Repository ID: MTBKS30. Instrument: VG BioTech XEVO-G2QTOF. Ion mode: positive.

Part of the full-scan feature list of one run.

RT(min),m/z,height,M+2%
4.77,783.385,1.3e2,-
4.77,440.208,1.3e2,-
4.77,188.957,1.1e2,-
4.77,155.108,1.1e2,-
4.78,127.037,1.1e2,-
4.78,457.197,2.2e2,-
4.78,551.240,1.4e2,-
4.78,283.171,1.4e2,-
4.78,489.291,2.6e2,-
4.78,195.138,2.5e2,-
4.78,681.302,1.6e2,-
4.78,139.113,1.5e2,-
4.78,610.288,1.8e2,-
4.78,609.289,1.7e2,-
4.78,608.263,1.6e2,-
4.79,487.266,3.4e2,-
4.79,199.987,1.3e2,-
4.79,215.129,1.1e2,-
4.79,209.159,1.1e2,-
4.79,179.141,1.1e2,-
4.79,489.284,2.8e2,-
4.79,130.963,2.5e2,-
4.80,141.089,1.8e2,-
4.80,723.363,1.3e2,-
4.80,197.120,1.2e2,-
4.80,1173.495,1.1e2,-
4.80,453.263,3.2e2,-
4.80,610.303,2.5e2,-
4.80,590.283,1.8e2,-
4.80,157.999,1.8e2,-
4.80,472.271,1.4e2,-
4.80,604.267,1.2e2,-
4.80,125.060,1.1e2,-
4.80,154.990,1.7e2,-
4.80,151.070,1.6e2,-
4.80,257.191,1.4e2,-
4.81,209.153,2.2e2,-
4.81,835.287,1.3e2,-
4.81,425.270,1.3e2,-
4.81,123.080,1.3e2,-
